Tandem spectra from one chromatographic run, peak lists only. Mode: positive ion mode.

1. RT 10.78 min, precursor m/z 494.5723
130.965 6.5 | 158.965 5.9 | 195.103 8.9 | 242.289 6.6 | 242.840 1.5 |
268.105 0.9 | 318.162 5.9 | 322.111 6.2 | 322.883 4.1 | 353.920 9.6 |
361.153 5.1 | 378.280 5.7 | 381.313 4.7 | 391.280 5.3 | 446.730 5.3 |
453.333 7.4 | 492.311 7.2 | 492.364 6.6 | 492.802 5.6 | 494.574 100.0

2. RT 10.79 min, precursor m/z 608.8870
129.989 36.6 | 135.006 23.4 | 158.961 23.4 | 162.942 16.2 | 200.956 100.0 |
226.959 43.8 | 228.961 16.6 | 254.292 17.4 | 255.242 20.8 | 255.290 18.5 |
256.244 18.1 | 265.969 20.0 | 268.947 21.1 | 270.983 52.8 | 271.014 19.3 |
283.265 17.4 | 283.322 23.4 | 311.298 28.3 | 336.925 29.8 | 339.099 19.6 |
339.942 15.8 | 362.937 17.0 | 370.893 18.9 | 379.923 22.6 | 398.882 22.3 |
401.945 17.7 | 450.756 16.2 | 492.564 17.0 | 520.601 38.5 | 521.614 20.8 |
522.601 17.0 | 528.523 21.1 | 568.456 16.2 | 589.521 18.5 | 605.379 18.5 |
607.373 19.3

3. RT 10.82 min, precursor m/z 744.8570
102.097 14.3 | 107.966 12.6 | 129.986 15.7 | 135.004 16.1 | 158.968 12.8 |
183.090 17.1 | 184.076 100.0 | 185.083 14.7 | 194.197 11.4 | 200.954 29.9 |
216.936 13.1 | 226.956 37.8 | 259.017 11.9 | 265.964 46.8 | 268.970 13.5 |
270.981 25.7 | 310.926 10.7 | 320.869 16.4 | 336.932 66.3 | 337.928 11.4 |
363.931 14.5 | 404.914 26.6 | 406.931 10.9 | 407.900 12.1 | 469.932 11.2 |
472.914 13.1 | 475.019 12.6 | 559.556 11.2 | 605.557 24.5 | 606.552 17.6 |
607.545 11.9 | 607.599 12.6 | 609.951 12.6 | 664.800 11.9 | 725.693 12.4 |
742.829 13.5

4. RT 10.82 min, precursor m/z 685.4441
90.979 34.0 | 130.026 53.2 | 150.084 42.6 | 158.965 39.7 | 200.956 25.5 |
216.920 37.6 | 226.953 74.5 | 260.888 34.7 | 263.802 33.3 | 265.959 33.3 |
274.138 31.9 | 298.927 30.5 | 328.028 41.1 | 335.247 29.1 | 349.010 26.2 |
366.910 61.7 | 382.301 31.9 | 385.244 29.8 | 399.224 41.1 | 420.884 34.7 |
444.365 33.3 | 458.910 29.8 | 462.896 34.0 | 494.575 30.5 | 498.882 31.2 |
504.422 34.7 | 560.833 36.9 | 563.371 36.9 | 582.837 41.1 | 586.596 29.1 |
627.305 34.0 | 682.607 36.9 | 683.436 30.5 | 683.470 26.2 | 683.552 29.8 |
685.447 100.0

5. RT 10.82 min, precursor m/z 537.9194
129.989 100.0 | 138.062 28.6 | 150.128 21.7 | 158.966 52.2 | 163.076 24.6 |
183.060 23.6 | 197.978 31.0 | 200.953 87.2 | 217.121 27.1 | 226.918 26.6 |
226.945 26.1 | 230.935 11.3 | 232.920 10.3 | 254.287 26.6 | 256.260 12.8 |
265.965 27.1 | 272.920 32.5 | 282.311 27.1 | 298.927 12.3 | 299.016 20.7 |
356.877 20.2 | 389.172 21.7 | 390.343 28.1 | 390.858 27.6 | 394.728 16.7 |
395.040 8.4 | 397.838 6.4 | 398.326 7.9 | 483.546 23.2 | 492.559 18.2 |
493.557 12.3 | 494.393 29.6 | 497.278 24.1 | 520.596 17.7 | 535.330 27.6 |
536.334 19.2

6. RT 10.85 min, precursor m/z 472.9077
128.147 31.7 | 129.989 21.3 | 132.991 40.8 | 135.003 100.0 | 140.958 39.0 |
143.126 18.3 | 158.961 44.5 | 161.027 35.4 | 168.008 18.9 | 200.955 34.2 |
226.958 24.4 | 289.157 27.4 | 308.961 31.7 | 310.940 24.4 | 335.087 32.3 |
359.265 25.0 | 404.194 29.9 | 425.408 24.4 | 427.269 23.2 | 468.888 22.6 |
470.933 7.3 | 471.119 31.1 | 471.339 25.0

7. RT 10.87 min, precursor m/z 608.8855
122.099 21.4 | 129.992 39.1 | 135.005 26.2 | 158.967 20.8 | 197.979 15.3 |
198.958 18.0 | 200.956 100.0 | 201.958 21.1 | 202.967 16.3 | 215.073 19.0 |
217.089 18.4 | 226.954 39.1 | 242.930 14.6 | 251.122 18.0 | 265.967 14.3 |
268.940 16.0 | 270.981 26.9 | 282.316 63.6 | 283.281 14.3 | 283.321 40.5 |
283.922 22.1 | 284.878 19.0 | 286.314 20.1 | 311.312 17.3 | 316.149 23.1 |
336.927 28.6 | 337.938 15.6 | 339.169 21.1 | 378.307 18.7 | 386.136 14.3 |
473.905 18.0 | 494.584 17.3 | 506.866 19.0 | 515.835 19.0 | 520.586 23.8 |
538.595 15.3

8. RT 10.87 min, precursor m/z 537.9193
116.057 20.1 | 129.987 56.1 | 132.993 24.9 | 135.004 23.3 | 158.963 41.3 |
161.100 13.8 | 181.953 22.8 | 197.978 51.3 | 198.958 21.7 | 200.956 100.0 |
209.083 25.9 | 226.954 95.8 | 227.960 31.7 | 230.935 19.0 | 254.289 16.4 |
255.283 22.8 | 264.264 23.8 | 265.972 22.8 | 270.323 32.8 | 282.322 26.5 |
285.255 23.8 | 286.321 21.7 | 297.147 23.8 | 305.132 17.5 | 365.200 23.8 |
380.874 18.0 | 401.175 12.7 | 468.910 25.9 | 469.337 27.5 | 492.572 22.8 |
495.544 27.0 | 519.049 11.1 | 520.546 16.4 | 521.609 23.8 | 535.519 21.2 |
536.341 47.6

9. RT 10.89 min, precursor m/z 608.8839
132.970 17.7 | 134.996 14.8 | 158.963 18.7 | 160.999 14.5 | 173.076 14.8 |
197.976 13.9 | 200.954 100.0 | 226.956 38.4 | 230.926 14.2 | 233.115 19.4 |
249.161 20.3 | 265.974 30.6 | 266.963 29.0 | 266.989 13.5 | 268.304 16.5 |
268.968 17.1 | 270.985 26.1 | 282.321 32.6 | 283.323 22.6 | 325.183 20.3 |
329.251 16.5 | 330.892 14.8 | 333.948 13.2 | 336.938 21.0 | 343.187 19.7 |
355.090 13.2 | 378.931 13.5 | 383.200 14.2 | 404.903 21.3 | 489.868 19.4 |
520.594 13.9 | 544.570 14.8 | 544.890 16.5 | 557.844 17.1 | 576.398 21.9 |
606.643 13.9

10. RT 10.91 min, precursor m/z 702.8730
125.003 3.6 | 158.966 11.3 | 184.073 18.5 | 197.079 4.0 | 200.954 3.9 |
205.045 4.1 | 226.954 100.0 | 227.011 4.1 | 227.958 16.7 | 228.949 4.9 |
294.944 14.9 | 295.958 3.2 | 296.996 4.0 | 325.312 3.7 | 339.295 5.7 |
352.899 4.9 | 362.934 28.4 | 408.897 4.6 | 422.944 4.8 | 426.180 3.6 |
428.809 4.0 | 430.920 13.8 | 435.013 3.9 | 436.887 3.7 | 467.136 2.9 |
477.203 3.3 | 484.868 3.6 | 494.557 3.5 | 526.813 3.6 | 561.540 3.0 |
569.058 3.2 | 573.825 2.9 | 578.359 3.5 | 635.858 3.9 | 699.466 3.3 |
700.595 3.6

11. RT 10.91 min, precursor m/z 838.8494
135.004 10.7 | 137.112 9.3 | 158.966 20.6 | 200.953 10.5 | 226.954 37.8 |
229.986 11.5 | 243.952 10.9 | 254.137 11.7 | 266.235 8.7 | 270.987 11.1 |
294.943 17.8 | 347.009 14.5 | 362.932 75.8 | 363.931 11.5 | 366.925 9.5 |
430.920 100.0 | 432.927 10.3 | 435.894 10.1 | 494.575 16.8 | 498.914 18.2 |
525.343 11.9 | 566.898 19.8 | 576.804 12.5 | 652.582 9.1 | 656.605 9.1 |
681.529 9.5 | 709.545 16.4 | 748.508 13.9 | 770.620 15.1 | 774.555 15.4 |
774.641 9.3 | 775.558 16.0 | 777.596 10.3 | 835.664 9.1 | 836.608 11.5 |
836.662 9.5

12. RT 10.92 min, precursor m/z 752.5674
158.967 40.3 | 164.009 100.0 | 165.011 34.7 | 171.138 29.0 | 184.081 27.8 |
206.052 30.1 | 226.954 67.6 | 253.100 29.0 | 271.987 30.1 | 284.203 39.2 |
294.303 29.0 | 304.996 29.0 | 325.075 27.3 | 339.293 33.0 | 362.938 39.8 |
378.931 29.0 | 405.905 29.5 | 406.960 31.2 | 413.874 27.3 | 420.890 38.1 |
434.938 31.8 | 494.579 58.5 | 549.378 30.1 | 555.407 27.8 | 611.542 86.9 |
656.605 28.4 | 691.520 28.4 | 697.484 27.8 | 709.392 93.8 | 710.379 65.3 |
710.530 31.8 | 711.413 28.4 | 711.525 43.2 | 730.844 27.8 | 749.528 31.2 |
752.560 59.7

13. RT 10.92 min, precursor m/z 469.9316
90.979 8.8 | 129.990 100.0 | 130.992 21.5 | 136.007 35.4 | 145.956 27.6 |
158.962 37.0 | 162.944 17.7 | 197.976 33.7 | 200.952 37.6 | 251.087 18.8 |
251.132 24.9 | 265.966 23.2 | 307.151 19.3 | 329.244 38.1 | 354.205 19.3 |
366.193 22.7 | 399.201 19.3 | 402.855 33.7 | 442.312 31.5 | 450.427 13.8 |
467.545 22.7

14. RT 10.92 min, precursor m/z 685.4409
106.951 23.5 | 135.002 30.1 | 158.966 43.9 | 163.069 30.1 | 195.005 26.0 |
200.953 25.0 | 226.956 37.7 | 242.933 23.0 | 243.939 28.1 | 257.891 23.0 |
268.963 26.0 | 301.164 23.0 | 336.922 22.4 | 349.245 36.7 | 353.262 26.5 |
356.212 26.0 | 356.866 21.9 | 381.154 21.9 | 417.221 22.4 | 442.902 20.9 |
459.861 21.4 | 467.411 32.6 | 469.932 22.4 | 476.877 24.0 | 494.570 28.1 |
495.558 26.5 | 503.895 29.6 | 507.318 30.1 | 530.978 23.0 | 571.520 32.6 |
584.944 21.4 | 619.555 27.5 | 620.559 20.9 | 640.785 22.4 | 674.135 26.0 |
685.443 100.0

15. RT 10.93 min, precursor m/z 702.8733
118.970 4.0 | 135.004 5.5 | 146.982 3.3 | 158.967 7.9 | 184.076 12.0 |
201.080 4.0 | 222.123 5.2 | 226.954 100.0 | 226.987 7.8 | 227.948 4.9 |
228.958 5.3 | 243.949 3.9 | 270.971 3.3 | 271.991 3.3 | 285.019 3.5 |
294.941 9.9 | 306.284 3.7 | 337.280 4.4 | 341.294 5.3 | 360.930 3.3 |
362.931 35.0 | 363.934 5.2 | 364.257 3.2 | 371.184 5.1 | 378.044 3.9 |
378.919 3.3 | 380.874 3.5 | 430.928 13.7 | 476.903 3.3 | 496.835 3.9 |
501.485 3.3 | 557.134 5.8 | 579.981 4.3 | 696.863 3.4 | 700.599 3.3 |
702.876 4.0

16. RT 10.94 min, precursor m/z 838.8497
111.027 10.8 | 158.965 17.0 | 226.955 78.7 | 227.962 9.0 | 265.960 9.3 |
294.939 18.3 | 294.969 11.0 | 362.932 66.9 | 366.944 10.5 | 382.306 10.7 |
391.910 9.7 | 406.948 10.5 | 430.919 100.0 | 431.931 11.0 | 433.930 8.8 |
434.889 9.5 | 494.573 16.6 | 498.907 12.7 | 540.930 9.0 | 549.135 8.8 |
558.831 9.3 | 560.564 10.7 | 566.894 18.7 | 576.900 10.7 | 645.878 8.4 |
658.370 12.2 | 659.553 9.2 | 701.795 8.8 | 702.865 10.1 | 715.596 9.0 |
740.517 10.1 | 766.600 13.3 | 767.591 15.9 | 774.545 10.3 | 777.535 9.7 |
823.632 9.7

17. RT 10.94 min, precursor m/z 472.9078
129.992 25.4 | 132.990 16.6 | 135.004 86.5 | 135.092 3.6 | 158.964 33.2 |
194.866 3.1 | 197.979 14.5 | 200.954 100.0 | 223.100 29.0 | 226.957 22.3 |
233.984 7.3 | 248.173 18.1 | 265.962 14.5 | 266.875 29.0 | 312.870 22.8 |
330.885 23.3 | 348.914 21.8 | 355.183 22.3 | 385.373 24.4 | 387.337 5.7 |
415.333 24.4 | 431.347 11.4 | 433.230 16.6 | 453.528 19.2 | 470.286 18.7 |
470.406 17.1 | 471.330 48.2

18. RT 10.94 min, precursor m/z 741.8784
158.965 14.4 | 164.117 20.3 | 176.999 20.0 | 184.076 34.8 | 200.957 33.4 |
202.998 19.0 | 226.952 100.0 | 228.955 15.7 | 236.990 16.1 | 265.973 27.5 |
268.942 19.3 | 270.974 15.7 | 330.245 18.4 | 336.933 39.4 | 362.923 17.7 |
363.927 15.7 | 375.217 15.7 | 380.901 16.1 | 381.296 23.3 | 382.289 15.7 |
382.881 18.0 | 383.298 18.0 | 401.938 32.5 | 402.963 15.4 | 430.909 17.7 |
469.930 14.8 | 497.585 18.0 | 511.932 23.3 | 581.896 14.4 | 582.895 18.4 |
600.526 20.0 | 646.956 18.4 | 683.488 19.3 | 703.462 24.9 | 719.829 14.8 |
739.716 15.7

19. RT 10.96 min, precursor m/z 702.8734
132.993 7.0 | 158.967 19.2 | 184.074 22.2 | 226.954 100.0 | 227.961 11.1 |
228.952 7.0 | 229.196 4.7 | 230.029 5.7 | 243.943 5.7 | 244.969 4.5 |
266.973 4.4 | 294.944 17.9 | 317.928 4.7 | 338.282 5.6 | 339.282 4.7 |
352.910 5.3 | 360.329 4.9 | 362.931 30.5 | 364.922 5.7 | 366.913 5.0 |
379.950 6.3 | 386.147 5.1 | 415.845 4.7 | 430.926 8.9 | 430.980 4.9 |
431.901 4.9 | 472.913 5.9 | 474.946 5.0 | 493.288 5.2 | 498.899 6.3 |
500.835 6.2 | 528.399 5.0 | 564.534 5.5 | 568.299 5.9 | 699.024 4.9 |
700.551 5.2

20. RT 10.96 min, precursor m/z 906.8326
158.965 19.6 | 160.969 25.0 | 200.953 20.0 | 210.085 19.2 | 220.947 20.8 |
226.955 94.2 | 227.973 22.5 | 294.937 33.3 | 307.951 19.2 | 312.962 20.8 |
347.210 23.8 | 355.183 25.8 | 362.930 64.2 | 430.920 100.0 | 430.967 31.2 |
498.908 77.9 | 540.911 19.2 | 563.324 20.0 | 566.895 52.9 | 608.919 20.0 |
623.284 19.6 | 634.886 35.8 | 635.873 22.1 | 651.886 21.3 | 680.740 22.5 |
702.853 22.9 | 750.755 19.6 | 771.498 20.4 | 774.532 28.8 | 775.605 21.7 |
807.395 21.3 | 808.577 20.4 | 822.650 24.2 | 834.614 25.8 | 837.714 21.3 |
854.833 23.8

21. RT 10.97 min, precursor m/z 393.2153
121.989 40.9 | 123.940 15.6 | 126.973 33.0 | 149.026 45.2 | 165.054 32.2 |
171.042 43.5 | 185.085 53.0 | 221.122 28.7 | 323.183 20.9 | 327.181 35.6 |
333.181 43.5 | 336.097 41.7 | 390.174 22.6 | 391.201 33.0 | 393.217 100.0

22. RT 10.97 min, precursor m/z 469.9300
129.988 100.0 | 158.971 44.6 | 197.986 24.3 | 200.960 66.1 | 228.143 33.9 |
258.278 29.9 | 265.963 15.8 | 325.151 23.2 | 401.299 25.4 | 405.271 19.8 |
424.454 23.2 | 467.252 31.1 | 467.308 27.1 | 467.540 19.2 | 468.255 28.2

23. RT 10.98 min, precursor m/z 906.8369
129.997 12.1 | 158.965 14.0 | 216.916 11.5 | 226.956 35.2 | 227.952 16.2 |
247.095 15.1 | 283.027 15.4 | 294.944 13.5 | 362.934 38.5 | 367.226 16.2 |
387.141 11.0 | 403.111 12.6 | 404.911 12.6 | 430.918 100.0 | 431.937 19.0 |
434.486 12.1 | 434.893 10.7 | 498.906 42.3 | 527.329 12.4 | 537.912 14.3 |
556.871 15.4 | 560.542 12.4 | 566.890 23.6 | 634.887 13.7 | 638.767 11.0 |
686.787 11.0 | 733.461 15.1 | 767.582 19.2 | 774.532 17.0 | 774.575 11.8 |
774.891 11.0 | 793.600 12.6 | 794.601 11.0 | 833.652 11.8 | 853.769 11.8 |
865.796 11.0

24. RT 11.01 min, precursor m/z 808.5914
131.996 16.4 | 146.980 17.4 | 150.130 53.1 | 158.964 18.3 | 184.076 43.4 |
200.961 16.1 | 202.992 18.7 | 208.002 34.4 | 226.953 36.0 | 262.956 18.0 |
265.967 19.0 | 336.933 16.4 | 353.187 17.4 | 362.936 28.0 | 365.318 17.7 |
379.923 17.4 | 387.278 16.1 | 389.133 17.7 | 401.942 26.4 | 408.306 16.1 |
471.089 15.8 | 472.913 18.7 | 494.575 18.3 | 504.865 15.8 | 566.908 17.7 |
584.953 16.4 | 625.517 24.4 | 626.516 23.2 | 627.913 19.3 | 644.175 20.3 |
658.804 19.6 | 745.508 30.2 | 749.511 42.1 | 749.660 16.1 | 750.528 30.9 |
808.594 100.0

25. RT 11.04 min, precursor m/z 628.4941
135.002 15.5 | 150.981 14.7 | 158.964 25.6 | 200.956 9.0 | 216.925 13.9 |
226.957 28.9 | 228.964 10.9 | 285.070 9.0 | 287.201 13.6 | 289.177 14.4 |
296.907 9.0 | 309.171 13.1 | 310.933 15.3 | 319.224 16.9 | 353.980 12.5 |
355.161 15.8 | 366.898 12.0 | 478.931 15.3 | 494.560 9.8 | 495.580 17.2 |
530.841 9.3 | 536.767 11.2 | 558.944 14.4 | 560.505 100.0 | 561.516 36.5 |
562.507 18.0 | 562.530 10.4 | 562.542 16.9 | 563.522 12.5 | 564.605 10.6 |
601.536 13.1 | 624.865 13.6 | 625.607 11.7 | 625.640 20.7 | 626.473 12.5 |
626.636 10.1

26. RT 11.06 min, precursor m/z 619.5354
107.968 12.4 | 135.006 14.2 | 158.964 28.6 | 197.976 12.4 | 200.956 9.2 |
211.105 11.0 | 217.080 11.8 | 217.106 11.6 | 218.916 9.8 | 226.954 38.4 |
276.941 11.0 | 282.318 9.8 | 284.905 11.6 | 297.140 12.1 | 298.927 17.1 |
308.915 9.2 | 309.279 9.5 | 310.933 15.0 | 330.238 9.2 | 336.931 15.9 |
338.945 16.8 | 394.890 9.8 | 405.187 11.8 | 415.114 12.4 | 460.787 9.2 |
483.865 11.3 | 484.820 9.2 | 532.768 13.0 | 540.000 13.6 | 560.531 11.3 |
569.989 10.4 | 600.502 9.5 | 616.140 19.9 | 617.149 10.1 | 617.647 10.4 |
619.534 100.0

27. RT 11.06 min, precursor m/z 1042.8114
226.953 97.8 | 242.926 41.2 | 294.949 36.8 | 362.931 63.2 | 401.084 35.3 |
430.918 45.6 | 494.570 32.3 | 498.906 76.5 | 500.924 51.5 | 500.960 36.0 |
561.502 39.7 | 565.309 29.4 | 566.900 58.1 | 592.859 36.8 | 619.541 37.5 |
634.882 77.2 | 635.903 39.0 | 690.903 31.6 | 702.868 100.0 | 723.551 30.2 |
733.510 30.9 | 744.796 30.2 | 770.873 45.6 | 792.636 28.7 | 808.628 39.7 |
834.576 30.2 | 846.689 30.9 | 873.672 32.3 | 894.870 30.2 | 897.826 31.6 |
906.867 32.3 | 907.782 41.9 | 943.119 31.6 | 965.776 29.4 | 969.546 42.7 |
970.959 37.5

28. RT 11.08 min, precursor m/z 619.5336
151.135 9.9 | 158.966 8.2 | 159.965 6.8 | 200.961 13.5 | 226.956 11.8 |
227.951 5.8 | 240.162 4.9 | 242.933 7.0 | 260.949 6.6 | 265.965 7.5 |
329.240 7.5 | 335.218 6.6 | 336.933 6.6 | 352.910 9.2 | 361.187 7.9 |
367.905 5.2 | 381.298 5.5 | 393.148 8.5 | 406.968 6.1 | 416.068 5.1 |
466.874 4.6 | 485.464 6.1 | 514.931 4.9 | 516.486 7.6 | 540.014 7.3 |
545.215 5.6 | 550.358 5.9 | 551.343 7.5 | 557.524 6.5 | 577.306 6.3 |
578.440 6.2 | 616.580 5.1 | 617.156 6.5 | 617.440 5.8 | 619.537 100.0

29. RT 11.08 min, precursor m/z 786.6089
106.953 7.4 | 124.088 8.2 | 135.002 8.9 | 146.985 13.0 | 158.957 7.3 |
158.975 7.7 | 184.077 100.0 | 185.079 10.3 | 226.954 42.8 | 228.976 10.3 |
243.946 7.4 | 249.189 8.6 | 265.979 6.6 | 294.945 6.8 | 294.976 6.5 |
310.938 7.8 | 336.926 14.2 | 338.286 8.2 | 359.317 6.2 | 363.935 7.6 |
378.921 10.6 | 379.908 6.6 | 430.900 10.5 | 441.224 8.7 | 446.905 7.2 |
447.913 6.8 | 494.582 25.4 | 530.877 6.2 | 534.870 6.1 | 540.930 6.4 |
605.543 10.5 | 606.824 6.5 | 694.737 6.4 | 761.784 6.9 | 783.513 6.5 |
786.614 15.8

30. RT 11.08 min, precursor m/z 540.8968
129.988 16.4 | 135.002 43.6 | 136.002 21.8 | 158.973 22.5 | 173.081 17.1 |
197.971 14.2 | 200.955 100.0 | 218.922 14.6 | 226.954 70.2 | 237.115 18.5 |
251.116 16.0 | 252.263 18.5 | 264.272 15.3 | 265.964 42.6 | 268.939 23.6 |
268.973 23.6 | 270.982 68.8 | 272.020 17.1 | 299.295 15.6 | 309.997 15.6 |
336.927 69.4 | 384.831 15.6 | 404.911 22.5 | 405.973 15.3 | 406.956 19.3 |
413.255 15.3 | 472.892 15.3 | 473.905 16.0 | 493.562 17.1 | 515.392 20.4 |
520.465 16.4 | 537.441 19.3 | 538.410 14.2 | 538.539 16.4 | 539.219 16.4 |
539.269 16.4

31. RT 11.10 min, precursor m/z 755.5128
120.968 10.9 | 135.078 10.9 | 153.128 10.5 | 164.013 11.1 | 226.952 29.0 |
284.915 10.4 | 309.318 12.1 | 313.286 9.0 | 336.926 9.2 | 339.286 9.2 |
349.944 12.8 | 362.942 16.8 | 363.305 10.4 | 381.037 9.0 | 390.304 13.4 |
416.957 11.9 | 418.316 11.5 | 420.896 9.6 | 442.249 9.0 | 460.271 12.1 |
486.302 10.0 | 590.570 9.2 | 619.147 9.0 | 619.370 10.2 | 619.532 100.0 |
620.538 41.6 | 621.539 13.0 | 644.827 9.0 | 669.637 10.2 | 703.889 12.1 |
710.388 9.8 | 710.503 9.6 | 711.377 14.9 | 713.383 10.2 | 752.559 12.2 |
753.565 15.4

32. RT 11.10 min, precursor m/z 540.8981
123.046 18.6 | 129.995 19.7 | 132.988 20.8 | 133.988 25.7 | 135.004 56.2 |
158.963 22.3 | 197.081 20.4 | 197.980 17.1 | 200.955 100.0 | 201.958 14.9 |
202.941 17.5 | 202.998 21.2 | 226.955 16.7 | 230.926 21.6 | 233.118 18.6 |
233.233 17.8 | 254.283 21.6 | 264.269 25.7 | 265.271 16.7 | 265.962 17.8 |
267.057 17.8 | 270.984 17.1 | 282.294 15.2 | 283.271 15.2 | 288.971 16.0 |
295.171 19.0 | 298.927 28.6 | 312.877 14.9 | 322.876 18.2 | 336.933 20.1 |
380.874 17.8 | 420.851 16.4 | 502.806 19.7 | 506.292 20.4 | 538.355 15.6 |
539.332 14.1

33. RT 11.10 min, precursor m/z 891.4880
158.966 20.6 | 184.071 9.7 | 226.955 100.0 | 227.961 16.7 | 243.955 8.9 |
265.962 10.1 | 266.976 10.5 | 270.984 10.7 | 283.111 9.1 | 286.139 8.9 |
294.941 22.4 | 362.934 9.1 | 430.988 11.1 | 434.888 9.5 | 442.257 9.9 |
443.933 9.5 | 448.933 11.1 | 481.159 11.3 | 484.978 9.1 | 488.882 8.5 |
494.570 9.3 | 495.580 8.7 | 512.815 8.9 | 565.873 11.3 | 573.911 12.3 |
619.523 9.7 | 621.539 8.9 | 684.796 10.7 | 702.881 10.1 | 733.860 10.3 |
739.900 8.7 | 801.852 12.1 | 810.644 9.5 | 827.565 9.7 | 857.500 8.7 |
888.494 10.7

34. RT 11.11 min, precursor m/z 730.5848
90.981 35.2 | 126.976 27.1 | 132.097 28.1 | 134.967 23.6 | 135.007 35.7 |
135.113 26.6 | 145.966 34.2 | 158.960 30.2 | 184.074 30.7 | 216.922 26.1 |
226.952 53.8 | 265.278 29.6 | 265.970 28.1 | 270.974 24.1 | 298.917 24.6 |
339.296 100.0 | 340.300 41.7 | 367.249 27.6 | 392.306 24.6 | 393.300 36.2 |
419.142 34.2 | 494.563 29.6 | 495.571 35.7 | 502.886 37.2 | 509.850 24.6 |
526.882 25.1 | 529.535 25.1 | 548.828 24.6 | 566.905 31.7 | 589.561 34.2 |
618.860 28.1 | 619.546 23.6 | 645.843 24.6 | 686.446 45.2 | 687.443 24.1 |
705.501 34.7

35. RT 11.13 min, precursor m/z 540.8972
115.078 13.8 | 129.988 62.8 | 132.989 26.7 | 135.001 67.6 | 150.128 21.9 |
158.967 37.6 | 174.950 19.5 | 200.954 100.0 | 202.998 8.1 | 221.972 22.9 |
226.954 22.9 | 240.924 24.3 | 254.286 22.4 | 255.290 20.0 | 265.262 26.2 |
265.975 25.2 | 270.980 28.1 | 336.940 32.9 | 339.176 21.4 | 366.917 20.5 |
367.894 13.3 | 437.491 5.7 | 476.330 14.3 | 479.541 21.9 | 490.313 21.4 |
492.547 24.3 | 494.544 16.2 | 495.518 10.5 | 496.551 19.0 | 498.371 6.7 |
499.357 14.8 | 510.340 24.8 | 538.591 19.0 | 539.356 23.3

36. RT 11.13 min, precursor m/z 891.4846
158.966 24.3 | 175.949 12.5 | 226.955 100.0 | 227.963 10.6 | 243.943 15.4 |
294.944 38.8 | 311.939 12.0 | 329.240 10.8 | 362.932 12.5 | 378.915 21.0 |
423.956 10.8 | 430.916 11.1 | 446.368 11.3 | 472.905 11.3 | 488.860 12.5 |
494.588 18.6 | 530.891 12.5 | 554.104 11.6 | 619.566 13.7 | 620.541 12.0 |
624.815 11.6 | 629.201 13.5 | 641.264 10.6 | 670.209 10.8 | 714.319 15.4 |
731.834 13.3 | 734.928 13.5 | 764.758 11.1 | 775.467 16.1 | 808.570 12.3 |
809.636 11.3 | 820.659 10.6 | 823.640 11.1 | 824.461 11.1 | 824.541 12.5 |
887.549 20.0

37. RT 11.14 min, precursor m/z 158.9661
105.044 45.5 | 106.068 78.6 | 115.058 37.5 | 118.066 55.4 | 134.094 58.9 |
145.076 100.0 | 146.084 93.8 | 154.060 46.4

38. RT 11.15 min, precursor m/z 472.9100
129.985 33.1 | 132.988 27.0 | 135.004 100.0 | 158.966 54.0 | 200.065 31.9 |
200.949 67.5 | 226.957 31.9 | 244.985 25.8 | 262.894 29.4 | 273.068 6.8 |
336.926 21.5 | 339.147 24.5 | 359.182 25.1 | 398.890 23.3 | 433.350 27.6 |
471.342 32.5 | 471.371 18.4

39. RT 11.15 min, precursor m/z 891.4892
135.004 14.0 | 158.966 27.5 | 159.978 12.9 | 197.974 17.2 | 207.993 17.2 |
226.954 100.0 | 228.125 22.1 | 261.142 15.2 | 270.981 18.1 | 294.942 29.8 |
295.195 13.8 | 296.945 15.8 | 297.238 14.0 | 445.944 14.6 | 446.911 13.8 |
475.344 13.8 | 494.584 18.3 | 495.573 14.9 | 502.890 14.6 | 507.170 14.9 |
510.092 17.2 | 536.957 14.9 | 591.804 14.0 | 594.809 19.8 | 608.826 16.9 |
609.469 15.2 | 617.024 12.9 | 640.815 13.2 | 667.795 15.2 | 670.765 19.2 |
700.093 14.3 | 780.769 18.9 | 810.571 12.9 | 823.678 14.9 | 824.576 13.2 |
868.720 14.0

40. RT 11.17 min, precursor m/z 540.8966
122.101 25.5 | 129.994 16.3 | 134.023 14.8 | 135.004 65.8 | 158.970 19.8 |
173.081 20.2 | 197.979 17.1 | 198.955 9.5 | 200.954 100.0 | 201.950 24.7 |
202.970 23.2 | 222.975 24.3 | 226.957 9.1 | 232.911 17.9 | 235.097 18.2 |
269.172 20.9 | 270.986 24.7 | 310.930 12.5 | 336.940 15.6 | 342.100 17.5 |
383.177 13.3 | 398.867 18.2 | 399.189 19.0 | 401.251 16.0 | 411.336 17.9 |
416.900 16.3 | 446.915 16.0 | 473.805 17.1 | 494.597 11.4 | 495.539 17.5 |
506.848 14.8 | 521.364 12.5 | 538.341 24.0 | 538.392 20.2 | 538.590 20.2 |
539.293 14.1

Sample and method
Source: Homo sapiens
Mass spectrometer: maXis
Material: sputum
Method: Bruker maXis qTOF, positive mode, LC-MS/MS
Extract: ethyl acetate then methanol
Clinical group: cystic fibrosis
Study: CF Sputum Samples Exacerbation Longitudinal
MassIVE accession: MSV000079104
